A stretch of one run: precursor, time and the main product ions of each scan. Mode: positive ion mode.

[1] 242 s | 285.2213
picco 95.0860: 32 / picco 109.1015: 42 / picco 131.0857: 37 / picco 143.0856: 27 / picco 157.1013: 20 / picco 171.1169: 20 / picco 227.1795: 42 / picco 239.1793: 26 / picco 267.2106: 33 / picco 285.2212: 100

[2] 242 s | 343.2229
picco 138.1276: 13 / picco 144.1019: 7 / picco 182.1179: 8 / picco 223.1443: 31 / picco 269.1860: 5 / picco 293.1859: 42 / picco 294.1894: 6 / picco 295.2015: 26 / picco 325.2122: 100 / picco 326.2155: 14

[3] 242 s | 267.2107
picco 95.0860: 21 / picco 109.1015: 22 / picco 145.1013: 39 / picco 159.1168: 23 / picco 171.1168: 21 / picco 183.1169: 15 / picco 197.1326: 26 / picco 211.1481: 25 / picco 225.1638: 18 / picco 267.2107: 100

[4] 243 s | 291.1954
picco 79.0548: 48 / picco 81.0704: 69 / picco 93.0703: 43 / picco 107.0858: 49 / picco 109.0651: 46 / picco 119.0857: 73 / picco 131.0857: 49 / picco 135.0806: 100 / picco 145.1012: 64 / picco 147.0805: 62

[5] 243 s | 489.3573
picco 95.0859: 66 / picco 107.0859: 64 / picco 109.1015: 86 / picco 119.0857: 48 / picco 121.1014: 100 / picco 133.1013: 63 / picco 135.1169: 54 / picco 145.1012: 60 / picco 187.1481: 48 / picco 251.1628: 50

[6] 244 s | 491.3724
picco 109.1014: 21 / picco 119.0857: 20 / picco 121.1012: 29 / picco 133.1012: 19 / picco 135.1167: 18 / picco 145.1010: 31 / picco 147.1167: 18 / picco 187.1479: 40 / picco 189.1637: 21 / picco 251.1637: 100

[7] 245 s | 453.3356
picco 81.0703: 48 / picco 95.0859: 61 / picco 107.0858: 68 / picco 109.1014: 85 / picco 119.0855: 38 / picco 121.1013: 90 / picco 133.1011: 38 / picco 135.1168: 38 / picco 273.1847: 100 / picco 453.3356: 57

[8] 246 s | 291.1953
picco 57.0342: 100 / picco 67.0549: 45 / picco 81.0704: 46 / picco 91.0547: 51 / picco 93.0703: 39 / picco 105.0703: 37 / picco 109.0651: 41 / picco 117.0700: 41 / picco 131.0856: 42 / picco 135.0804: 59

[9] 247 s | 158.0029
picco 55.9351: 20 / picco 78.9975: 19 / picco 97.0079: 25 / picco 102.0916: 6 / picco 106.9922: 100 / picco 115.9642: 16 / picco 117.9596: 13 / picco 125.0026: 86 / picco 128.9507: 28 / picco 135.9452: 13

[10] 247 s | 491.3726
picco 95.0859: 100 / picco 107.0856: 83 / picco 109.1014: 87 / picco 121.1014: 99 / picco 133.1012: 64 / picco 145.1013: 62 / picco 147.1166: 56 / picco 187.1479: 83 / picco 189.1637: 60 / picco 251.1635: 71

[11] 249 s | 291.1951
picco 55.0549: 52 / picco 81.0704: 97 / picco 93.0702: 57 / picco 95.0859: 59 / picco 105.0702: 49 / picco 107.0858: 58 / picco 119.0856: 100 / picco 131.0856: 54 / picco 135.0804: 53 / picco 147.0805: 84

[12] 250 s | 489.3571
picco 95.0859: 63 / picco 107.0859: 62 / picco 109.1015: 82 / picco 121.1014: 94 / picco 133.1013: 57 / picco 135.1169: 55 / picco 145.1011: 71 / picco 147.1169: 50 / picco 187.1480: 77 / picco 251.1635: 100

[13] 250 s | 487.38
picco 95.0860: 44 / picco 107.0858: 29 / picco 109.1014: 37 / picco 119.0857: 29 / picco 121.1014: 46 / picco 133.1013: 28 / picco 145.1012: 50 / picco 147.1168: 29 / picco 187.1481: 60 / picco 251.1639: 100

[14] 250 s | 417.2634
picco 95.0860: 60 / picco 107.0858: 78 / picco 109.1015: 60 / picco 119.0857: 62 / picco 121.1013: 100 / picco 123.1168: 65 / picco 133.1012: 55 / picco 135.1170: 48 / picco 199.1119: 55 / picco 249.1452: 54

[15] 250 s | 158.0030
picco 55.9351: 20 / picco 78.9975: 20 / picco 97.0079: 27 / picco 106.9922: 100 / picco 115.9642: 17 / picco 117.9596: 13 / picco 125.0025: 92 / picco 128.9507: 28 / picco 135.9453: 14 / picco 146.9611: 7

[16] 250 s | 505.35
picco 95.0858: 35 / picco 107.0857: 30 / picco 109.1013: 31 / picco 119.0856: 23 / picco 121.1012: 37 / picco 123.1170: 27 / picco 145.1010: 38 / picco 187.1479: 45 / picco 251.1637: 100 / picco 373.2729: 22

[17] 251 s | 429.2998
picco 95.0858: 44 / picco 107.0856: 41 / picco 119.0857: 36 / picco 121.1012: 100 / picco 133.1011: 36 / picco 135.0804: 45 / picco 273.1846: 41 / picco 393.2788: 47 / picco 411.2898: 41 / picco 429.3018: 47

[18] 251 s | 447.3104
picco 119.0856: 21 / picco 121.1012: 39 / picco 133.1011: 18 / picco 145.1010: 45 / picco 147.1166: 19 / picco 159.1166: 16 / picco 163.1115: 18 / picco 187.1479: 48 / picco 205.1584: 22 / picco 251.1637: 100

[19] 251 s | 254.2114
picco 67.0548: 45 / picco 69.0704: 90 / picco 81.0703: 66 / picco 83.0859: 59 / picco 95.0858: 100 / picco 97.1015: 45 / picco 109.1014: 79 / picco 121.1013: 60 / picco 135.1167: 58 / picco 208.2057: 62

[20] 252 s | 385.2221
picco 55.0549: 11 / picco 67.0549: 10 / picco 83.0861: 15 / picco 97.1016: 44 / picco 99.0445: 35 / picco 107.0859: 15 / picco 125.0963: 44 / picco 197.1173: 42 / picco 215.1278: 100 / picco 216.1310: 8

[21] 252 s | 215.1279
picco 55.0550: 15 / picco 67.0549: 8 / picco 69.0706: 4 / picco 79.0548: 6 / picco 81.0705: 5 / picco 83.0861: 19 / picco 97.1016: 47 / picco 107.0859: 11 / picco 125.0963: 32 / picco 215.1277: 100

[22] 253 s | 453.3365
picco 69.0705: 60 / picco 81.0704: 50 / picco 95.0859: 60 / picco 107.0859: 69 / picco 109.1014: 100 / picco 119.0857: 44 / picco 121.1014: 76 / picco 145.1012: 41 / picco 147.1170: 40 / picco 161.1325: 41

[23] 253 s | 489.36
picco 95.0859: 73 / picco 107.0859: 71 / picco 109.1015: 100 / picco 119.0858: 55 / picco 121.1013: 97 / picco 123.1170: 47 / picco 133.1013: 49 / picco 135.1169: 50 / picco 145.1013: 52 / picco 147.1168: 53

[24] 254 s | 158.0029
picco 55.9352: 20 / picco 74.9381: 8 / picco 78.9976: 19 / picco 97.0080: 28 / picco 106.9923: 100 / picco 115.9644: 19 / picco 117.9597: 15 / picco 125.0027: 98 / picco 128.9509: 26 / picco 135.9454: 13

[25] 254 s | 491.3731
picco 95.0859: 27 / picco 107.0858: 27 / picco 109.1014: 31 / picco 121.1013: 31 / picco 133.1012: 18 / picco 135.1167: 18 / picco 161.1323: 22 / picco 235.1693: 18 / picco 351.2526: 27 / picco 491.3727: 100

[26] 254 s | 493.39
picco 95.0859: 40 / picco 109.1013: 50 / picco 121.1013: 100 / picco 123.1169: 49 / picco 133.1012: 39 / picco 147.1167: 59 / picco 149.1324: 35 / picco 161.1323: 37 / picco 175.1480: 43 / picco 189.1638: 44

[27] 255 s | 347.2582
picco 95.0860: 12 / picco 121.1013: 13 / picco 137.0597: 16 / picco 145.1012: 13 / picco 147.1167: 12 / picco 187.1479: 17 / picco 205.1588: 11 / picco 207.1378: 17 / picco 251.1639: 100 / picco 347.2592: 14

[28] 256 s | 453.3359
picco 69.0705: 29 / picco 81.0704: 35 / picco 95.0859: 39 / picco 107.0858: 42 / picco 109.1014: 100 / picco 119.0856: 29 / picco 121.1012: 46 / picco 133.1012: 24 / picco 147.1168: 24 / picco 159.1167: 22

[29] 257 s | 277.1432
picco 93.0704: 28 / picco 165.0911: 50 / picco 189.0910: 57 / picco 203.1066: 42 / picco 213.1274: 30 / picco 215.1066: 40 / picco 217.1223: 47 / picco 231.1380: 100 / picco 241.1223: 53 / picco 259.1328: 45

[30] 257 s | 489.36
picco 95.0860: 78 / picco 107.0859: 64 / picco 109.1015: 79 / picco 119.0857: 45 / picco 121.1014: 100 / picco 123.1172: 42 / picco 133.1013: 48 / picco 135.1169: 43 / picco 145.1013: 40 / picco 147.1169: 51

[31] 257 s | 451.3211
picco 81.0704: 68 / picco 95.0860: 74 / picco 107.0859: 100 / picco 109.1015: 65 / picco 119.0858: 88 / picco 121.1014: 87 / picco 133.1013: 68 / picco 159.1168: 72 / picco 187.1482: 82 / picco 201.1637: 75

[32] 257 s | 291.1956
picco 57.0342: 20 / picco 79.0548: 21 / picco 81.0704: 32 / picco 93.0704: 21 / picco 95.0497: 20 / picco 107.0859: 23 / picco 109.0652: 51 / picco 119.0858: 19 / picco 131.0857: 19 / picco 135.0806: 100

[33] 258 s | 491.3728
picco 95.0859: 27 / picco 109.1015: 28 / picco 119.0857: 25 / picco 121.1014: 46 / picco 133.1013: 24 / picco 145.1012: 38 / picco 147.1167: 27 / picco 187.1481: 47 / picco 189.1640: 30 / picco 251.1637: 100

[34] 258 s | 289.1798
picco 57.0342: 22 / picco 81.0704: 10 / picco 107.0858: 9 / picco 119.0857: 14 / picco 135.0805: 12 / picco 147.0804: 9 / picco 159.0804: 28 / picco 233.1532: 9 / picco 271.1691: 16 / picco 289.1795: 100

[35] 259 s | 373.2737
picco 95.0859: 7 / picco 101.0601: 7 / picco 107.0857: 8 / picco 109.1015: 7 / picco 111.0443: 18 / picco 133.1011: 8 / picco 187.0965: 9 / picco 219.1378: 12 / picco 233.1535: 37 / picco 373.2737: 100

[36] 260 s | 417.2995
picco 95.0858: 8 / picco 107.0857: 13 / picco 121.1012: 20 / picco 135.1169: 13 / picco 149.0961: 8 / picco 159.1167: 8 / picco 177.1273: 10 / picco 205.1584: 8 / picco 277.1792: 29 / picco 417.3001: 100

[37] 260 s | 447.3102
picco 95.0859: 27 / picco 107.0859: 25 / picco 109.1015: 63 / picco 119.0858: 28 / picco 121.1015: 100 / picco 133.1014: 25 / picco 145.1013: 32 / picco 187.1482: 46 / picco 251.1629: 41 / picco 275.2006: 83

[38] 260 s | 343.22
picco 84.0813: 100 / picco 85.0847: 3 / picco 95.0859: 3 / picco 141.1023: 8 / picco 157.0972: 4 / picco 183.1744: 4 / picco 211.1443: 10 / picco 240.2322: 100 / picco 241.2355: 8 / picco 343.2189: 5

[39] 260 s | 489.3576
picco 95.0860: 87 / picco 107.0859: 71 / picco 109.1015: 88 / picco 119.0856: 61 / picco 121.1015: 100 / picco 123.1171: 56 / picco 133.1014: 60 / picco 135.1169: 97 / picco 147.1167: 48 / picco 203.1797: 47

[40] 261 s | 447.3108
picco 95.0860: 30 / picco 109.1015: 73 / picco 119.0858: 33 / picco 121.1014: 100 / picco 133.1013: 29 / picco 145.1013: 37 / picco 187.1482: 43 / picco 251.1630: 36 / picco 275.2006: 78 / picco 276.2043: 34

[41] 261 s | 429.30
picco 95.0859: 23 / picco 99.0444: 20 / picco 107.0859: 24 / picco 109.1015: 20 / picco 119.0858: 23 / picco 121.1013: 30 / picco 147.1169: 30 / picco 289.1793: 31 / picco 393.2791: 20 / picco 429.3011: 100

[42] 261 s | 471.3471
picco 69.0705: 50 / picco 95.0859: 77 / picco 107.0858: 56 / picco 109.1014: 100 / picco 119.0858: 66 / picco 121.1013: 100 / picco 127.1118: 62 / picco 133.1011: 61 / picco 135.1168: 64 / picco 203.1429: 85

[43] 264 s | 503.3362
picco 81.0702: 48 / picco 95.0857: 57 / picco 107.0857: 69 / picco 109.1014: 79 / picco 119.0857: 49 / picco 121.1013: 100 / picco 123.1169: 41 / picco 133.1010: 49 / picco 135.1169: 46 / picco 145.1011: 52

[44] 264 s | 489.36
picco 63.9424: 53 / picco 81.0704: 53 / picco 95.0859: 76 / picco 107.0858: 82 / picco 109.1014: 100 / picco 119.0857: 67 / picco 121.1014: 96 / picco 133.1012: 63 / picco 135.1168: 65 / picco 161.1324: 50

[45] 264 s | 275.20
picco 95.0859: 60 / picco 105.0702: 81 / picco 107.0859: 48 / picco 119.0857: 75 / picco 121.1014: 48 / picco 133.1013: 91 / picco 145.1012: 49 / picco 147.1168: 87 / picco 173.1326: 51 / picco 275.2005: 100

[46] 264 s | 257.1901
picco 107.0858: 15 / picco 119.0857: 16 / picco 121.1014: 100 / picco 135.0805: 19 / picco 145.1012: 18 / picco 157.1012: 20 / picco 159.1168: 16 / picco 173.1325: 21 / picco 199.1481: 41 / picco 257.1900: 50

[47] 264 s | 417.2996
picco 95.0859: 9 / picco 107.0858: 12 / picco 121.1013: 18 / picco 135.1168: 15 / picco 149.0960: 10 / picco 159.1167: 9 / picco 177.1273: 10 / picco 263.1638: 8 / picco 277.1795: 27 / picco 417.3002: 100

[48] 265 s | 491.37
picco 95.0859: 53 / picco 107.0858: 52 / picco 109.1014: 72 / picco 121.1014: 100 / picco 123.1169: 53 / picco 133.1011: 43 / picco 135.1170: 46 / picco 147.1166: 38 / picco 251.1639: 36 / picco 337.2369: 38

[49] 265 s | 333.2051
picco 93.0703: 46 / picco 95.0858: 42 / picco 107.0858: 79 / picco 119.0856: 100 / picco 121.1013: 82 / picco 133.1012: 53 / picco 149.0961: 82 / picco 161.0957: 44 / picco 165.0904: 57 / picco 333.2028: 90

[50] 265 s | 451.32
picco 69.0704: 59 / picco 81.0704: 68 / picco 93.0705: 36 / picco 95.0859: 84 / picco 105.0702: 40 / picco 107.0857: 81 / picco 109.1014: 100 / picco 119.0859: 41 / picco 121.1014: 62 / picco 133.1014: 35

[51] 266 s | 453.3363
picco 69.0705: 56 / picco 81.0703: 50 / picco 95.0859: 69 / picco 107.0857: 58 / picco 109.1014: 100 / picco 119.0856: 39 / picco 121.1014: 75 / picco 133.1012: 36 / picco 135.1167: 39 / picco 147.1167: 38

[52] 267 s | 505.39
picco 69.0704: 44 / picco 81.0703: 56 / picco 95.0858: 100 / picco 107.0857: 69 / picco 109.1014: 76 / picco 119.0857: 67 / picco 121.1013: 96 / picco 123.1170: 91 / picco 147.1164: 48 / picco 187.1479: 55

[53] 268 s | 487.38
picco 81.0703: 68 / picco 95.0858: 81 / picco 107.0858: 63 / picco 109.1014: 84 / picco 119.0856: 56 / picco 121.1012: 100 / picco 123.1169: 91 / picco 133.1011: 61 / picco 135.1167: 58 / picco 147.1166: 57

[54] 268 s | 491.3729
picco 63.9424: 42 / picco 95.0858: 43 / picco 107.0857: 32 / picco 109.1012: 53 / picco 119.0858: 31 / picco 121.1010: 46 / picco 135.1165: 30 / picco 147.1164: 34 / picco 161.1318: 28 / picco 491.3719: 100

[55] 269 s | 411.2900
picco 95.0860: 71 / picco 107.0858: 61 / picco 109.1016: 41 / picco 119.0857: 60 / picco 121.1013: 100 / picco 133.1013: 47 / picco 147.1170: 46 / picco 159.1170: 42 / picco 393.2781: 68 / picco 411.2942: 54

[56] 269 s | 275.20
picco 81.0704: 44 / picco 91.0546: 36 / picco 95.0860: 40 / picco 105.0702: 70 / picco 107.0859: 36 / picco 119.0858: 69 / picco 133.1014: 75 / picco 147.1169: 88 / picco 159.1167: 37 / picco 275.2007: 100

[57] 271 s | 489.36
picco 95.0860: 74 / picco 107.0859: 69 / picco 109.1015: 76 / picco 119.0858: 57 / picco 121.1014: 100 / picco 133.1012: 53 / picco 135.1169: 62 / picco 147.1166: 51 / picco 205.1223: 49 / picco 318.2189: 67

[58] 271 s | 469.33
picco 69.0705: 56 / picco 81.0704: 57 / picco 95.0859: 67 / picco 107.0858: 62 / picco 109.1014: 100 / picco 119.0858: 38 / picco 121.1014: 67 / picco 133.1012: 33 / picco 135.1169: 32 / picco 161.1324: 32

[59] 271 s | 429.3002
picco 81.0703: 71 / picco 93.0702: 71 / picco 95.0859: 100 / picco 107.0858: 95 / picco 109.1015: 75 / picco 119.0856: 71 / picco 121.1014: 95 / picco 133.1013: 78 / picco 135.1168: 74 / picco 159.1167: 75

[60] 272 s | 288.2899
picco 57.0707: 17 / picco 70.0658: 8 / picco 71.0862: 12 / picco 81.0705: 14 / picco 85.1017: 6 / picco 88.0763: 32 / picco 95.0860: 12 / picco 106.0867: 69 / picco 137.1326: 14 / picco 288.2898: 100

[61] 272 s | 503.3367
picco 63.9842: 51 / picco 81.0704: 56 / picco 95.0860: 88 / picco 107.0860: 70 / picco 109.1016: 87 / picco 119.0858: 58 / picco 121.1015: 100 / picco 133.1010: 48 / picco 135.1169: 49 / picco 147.1169: 44

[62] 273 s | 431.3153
picco 95.0859: 40 / picco 107.0858: 35 / picco 119.0858: 39 / picco 121.1014: 100 / picco 123.1170: 48 / picco 133.1013: 41 / picco 147.1168: 44 / picco 161.1325: 59 / picco 175.1481: 57 / picco 189.1638: 44

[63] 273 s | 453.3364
picco 95.0860: 81 / picco 107.0859: 70 / picco 109.1015: 89 / picco 119.0858: 76 / picco 121.1015: 74 / picco 133.1014: 67 / picco 159.1169: 60 / picco 187.1483: 57 / picco 189.1639: 76 / picco 201.1640: 100

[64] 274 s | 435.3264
picco 95.0860: 100 / picco 107.0859: 92 / picco 109.1015: 92 / picco 119.0858: 89 / picco 121.1014: 73 / picco 133.1013: 73 / picco 145.1012: 74 / picco 159.1169: 83 / picco 201.1640: 96 / picco 435.3246: 76

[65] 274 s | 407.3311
picco 95.0860: 58 / picco 107.0859: 52 / picco 109.1016: 43 / picco 119.0858: 46 / picco 121.1015: 42 / picco 133.1013: 37 / picco 145.1013: 38 / picco 173.1327: 41 / picco 187.1482: 100 / picco 213.1638: 41

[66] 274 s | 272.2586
picco 56.0502: 3 / picco 57.0706: 9 / picco 58.0658: 12 / picco 63.9092: 5 / picco 71.0861: 5 / picco 100.0760: 100 / picco 101.0792: 3 / picco 104.0709: 23 / picco 254.2474: 9 / picco 272.2582: 85

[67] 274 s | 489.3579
picco 81.0704: 37 / picco 95.0859: 53 / picco 107.0858: 67 / picco 109.1015: 72 / picco 119.0857: 37 / picco 121.1013: 100 / picco 123.1170: 52 / picco 135.1170: 49 / picco 147.1169: 44 / picco 318.2186: 47

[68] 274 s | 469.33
picco 69.0705: 31 / picco 81.0704: 34 / picco 93.0703: 25 / picco 95.0860: 47 / picco 107.0859: 44 / picco 109.1015: 100 / picco 119.0856: 33 / picco 121.1013: 49 / picco 133.1012: 26 / picco 147.1167: 29

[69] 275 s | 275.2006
picco 81.0704: 37 / picco 91.0546: 38 / picco 95.0860: 28 / picco 105.0702: 81 / picco 107.0858: 29 / picco 119.0857: 67 / picco 133.1013: 100 / picco 145.1012: 28 / picco 147.1168: 61 / picco 275.2004: 66

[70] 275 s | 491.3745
picco 95.0859: 73 / picco 107.0859: 87 / picco 109.1015: 89 / picco 119.0858: 52 / picco 121.1013: 100 / picco 123.1171: 48 / picco 127.1117: 43 / picco 133.1013: 52 / picco 135.1168: 57 / picco 147.1169: 62

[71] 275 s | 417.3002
picco 95.0858: 59 / picco 107.0858: 70 / picco 109.1015: 100 / picco 119.0858: 59 / picco 121.1014: 86 / picco 125.0961: 68 / picco 133.1012: 51 / picco 151.1116: 73 / picco 175.1482: 56 / picco 203.1430: 99

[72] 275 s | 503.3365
picco 81.0703: 50 / picco 93.0702: 46 / picco 95.0859: 64 / picco 107.0857: 69 / picco 109.1015: 83 / picco 119.0857: 56 / picco 121.1012: 100 / picco 123.1170: 46 / picco 133.1011: 61 / picco 147.1167: 48

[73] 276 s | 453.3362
picco 69.0705: 38 / picco 81.0704: 47 / picco 95.0859: 72 / picco 107.0858: 62 / picco 109.1015: 100 / picco 119.0858: 52 / picco 121.1014: 73 / picco 133.1012: 42 / picco 147.1168: 39 / picco 159.1168: 38

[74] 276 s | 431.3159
picco 95.0859: 23 / picco 107.0859: 22 / picco 119.0857: 22 / picco 121.1013: 35 / picco 133.1012: 23 / picco 145.1012: 43 / picco 147.1168: 46 / picco 161.1325: 25 / picco 187.1481: 52 / picco 251.1640: 100

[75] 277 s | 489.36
picco 95.0859: 71 / picco 107.0857: 80 / picco 109.1014: 74 / picco 119.0857: 51 / picco 121.1012: 100 / picco 133.1012: 60 / picco 135.1168: 55 / picco 147.1168: 47 / picco 161.1322: 49 / picco 489.3571: 90

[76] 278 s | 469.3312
picco 69.0704: 28 / picco 81.0703: 35 / picco 95.0859: 39 / picco 107.0857: 40 / picco 109.1013: 76 / picco 119.0856: 29 / picco 121.1012: 53 / picco 133.1012: 26 / picco 171.1378: 100 / picco 301.1790: 67

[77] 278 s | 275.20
picco 81.0704: 46 / picco 91.0547: 49 / picco 93.0703: 38 / picco 95.0859: 37 / picco 105.0702: 87 / picco 107.0858: 32 / picco 119.0857: 83 / picco 133.1013: 100 / picco 147.1169: 79 / picco 275.2004: 82

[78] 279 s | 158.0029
picco 55.9351: 15 / picco 74.9381: 9 / picco 78.9976: 19 / picco 97.0080: 29 / picco 106.9923: 100 / picco 115.9644: 24 / picco 117.9598: 18 / picco 125.0027: 98 / picco 128.9509: 20 / picco 135.9455: 10

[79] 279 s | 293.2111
picco 67.0549: 34 / picco 81.0704: 100 / picco 93.0703: 36 / picco 95.0860: 42 / picco 105.0702: 32 / picco 107.0858: 34 / picco 109.0651: 38 / picco 119.0858: 44 / picco 121.1014: 29 / picco 133.1012: 35

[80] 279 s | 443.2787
picco 95.0860: 100 / picco 107.0859: 91 / picco 109.1014: 63 / picco 119.0859: 65 / picco 121.1014: 75 / picco 133.1013: 58 / picco 147.1170: 63 / picco 203.1436: 57 / picco 241.1558: 59 / picco 325.2124: 58

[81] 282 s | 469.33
picco 69.0705: 49 / picco 81.0704: 61 / picco 95.0859: 59 / picco 105.0338: 91 / picco 107.0859: 61 / picco 109.1014: 100 / picco 119.0856: 47 / picco 121.1014: 72 / picco 135.1167: 51 / picco 147.1167: 49

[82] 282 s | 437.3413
picco 69.0705: 84 / picco 81.0704: 43 / picco 95.0860: 64 / picco 107.0858: 57 / picco 109.1015: 100 / picco 121.1014: 84 / picco 123.1169: 43 / picco 135.1168: 48 / picco 419.3311: 37 / picco 437.3412: 71

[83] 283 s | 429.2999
picco 95.0859: 24 / picco 107.0858: 66 / picco 119.0856: 21 / picco 121.1013: 24 / picco 133.1012: 17 / picco 147.1168: 29 / picco 161.1324: 36 / picco 162.1402: 25 / picco 289.1795: 46 / picco 429.3002: 100

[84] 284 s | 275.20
picco 81.0704: 40 / picco 91.0546: 39 / picco 93.0702: 36 / picco 95.0858: 30 / picco 105.0701: 67 / picco 107.0857: 36 / picco 119.0856: 67 / picco 133.1012: 100 / picco 147.1167: 52 / picco 275.2004: 69

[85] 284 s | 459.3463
picco 95.0860: 59 / picco 109.1014: 42 / picco 119.0858: 55 / picco 121.1013: 61 / picco 133.1013: 45 / picco 135.1169: 37 / picco 145.1012: 57 / picco 147.1168: 43 / picco 187.1481: 72 / picco 251.1639: 100

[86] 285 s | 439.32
picco 95.0859: 44 / picco 107.0858: 52 / picco 109.1014: 42 / picco 119.0857: 29 / picco 121.1014: 100 / picco 135.1167: 29 / picco 159.1169: 28 / picco 273.1848: 90 / picco 285.1851: 30 / picco 439.3199: 84

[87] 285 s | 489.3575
picco 95.0859: 35 / picco 107.0857: 40 / picco 109.1014: 44 / picco 119.0856: 34 / picco 121.1013: 57 / picco 133.1011: 32 / picco 145.1011: 62 / picco 147.1168: 35 / picco 187.1481: 59 / picco 251.1637: 100

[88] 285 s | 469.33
picco 69.0705: 41 / picco 81.0704: 69 / picco 93.0703: 46 / picco 95.0859: 71 / picco 107.0858: 72 / picco 109.1014: 100 / picco 119.0858: 45 / picco 121.1013: 83 / picco 123.1169: 67 / picco 135.1169: 35

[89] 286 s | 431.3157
picco 95.0861: 63 / picco 107.0859: 67 / picco 109.1015: 55 / picco 119.0858: 62 / picco 121.1014: 100 / picco 133.1013: 82 / picco 145.1013: 53 / picco 147.1169: 71 / picco 161.1327: 59 / picco 251.1640: 50

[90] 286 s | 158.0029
picco 55.9352: 14 / picco 74.9382: 9 / picco 78.9976: 17 / picco 97.0081: 31 / picco 106.9924: 96 / picco 115.9644: 24 / picco 117.9598: 20 / picco 125.0028: 100 / picco 128.9510: 17 / picco 135.9456: 9

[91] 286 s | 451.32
picco 69.0706: 62 / picco 81.0705: 76 / picco 93.0704: 47 / picco 95.0861: 100 / picco 107.0860: 75 / picco 109.1016: 78 / picco 121.1015: 83 / picco 123.1171: 83 / picco 135.1171: 50 / picco 329.2476: 47

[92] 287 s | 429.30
picco 95.0859: 19 / picco 107.0858: 22 / picco 109.1015: 16 / picco 119.0857: 23 / picco 121.1014: 20 / picco 133.1011: 19 / picco 147.1169: 24 / picco 189.1636: 29 / picco 235.1690: 100 / picco 429.3023: 23

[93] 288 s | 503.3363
picco 81.0704: 41 / picco 93.0703: 39 / picco 95.0861: 62 / picco 107.0859: 57 / picco 109.1016: 66 / picco 119.0859: 39 / picco 121.1014: 100 / picco 123.1171: 48 / picco 135.1171: 38 / picco 147.1169: 42

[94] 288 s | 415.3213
picco 95.0860: 57 / picco 107.0858: 59 / picco 109.1014: 42 / picco 119.0856: 58 / picco 121.1013: 100 / picco 123.1168: 38 / picco 133.1011: 48 / picco 147.1168: 51 / picco 161.1324: 37 / picco 173.1321: 42

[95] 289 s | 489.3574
picco 95.0858: 35 / picco 107.0858: 35 / picco 109.1013: 39 / picco 119.0856: 27 / picco 121.1012: 56 / picco 133.1011: 31 / picco 145.1010: 56 / picco 147.1166: 35 / picco 187.1479: 63 / picco 251.1636: 100

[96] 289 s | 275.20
picco 81.0703: 46 / picco 91.0545: 42 / picco 93.0702: 36 / picco 95.0858: 37 / picco 105.0701: 76 / picco 107.0858: 35 / picco 119.0856: 79 / picco 133.1012: 100 / picco 147.1166: 58 / picco 275.2003: 70

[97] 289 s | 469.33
picco 69.0704: 41 / picco 81.0703: 48 / picco 95.0859: 59 / picco 107.0858: 54 / picco 109.1014: 100 / picco 119.0857: 41 / picco 121.1013: 79 / picco 123.1169: 36 / picco 133.1012: 37 / picco 159.1167: 41

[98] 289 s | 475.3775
picco 81.0704: 57 / picco 95.0859: 87 / picco 107.0857: 79 / picco 109.1013: 100 / picco 119.0856: 59 / picco 121.1012: 75 / picco 133.1013: 54 / picco 135.1168: 69 / picco 161.1323: 69 / picco 475.3781: 80

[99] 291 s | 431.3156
picco 95.0858: 12 / picco 107.0859: 10 / picco 119.0857: 12 / picco 121.1013: 15 / picco 135.1168: 11 / picco 149.0961: 11 / picco 163.1481: 13 / picco 173.1325: 17 / picco 291.1951: 28 / picco 431.3153: 100

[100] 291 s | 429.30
picco 95.0860: 62 / picco 107.0859: 79 / picco 109.1014: 59 / picco 119.0858: 78 / picco 121.1014: 79 / picco 133.1013: 54 / picco 273.1851: 85 / picco 393.2792: 64 / picco 411.2899: 65 / picco 429.3025: 100

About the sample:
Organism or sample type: Euphorbiaceae
Mass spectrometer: Q-Exactive Plus
Preparation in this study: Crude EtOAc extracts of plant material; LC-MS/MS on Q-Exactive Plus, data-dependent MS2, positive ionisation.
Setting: New Caledonia
Extract: ethyl acetate
Method: Q-Exactive Plus, ddMS2, positive mode
Material: plant crude extract
Project: New Caledonian Euphorbiaceae part2
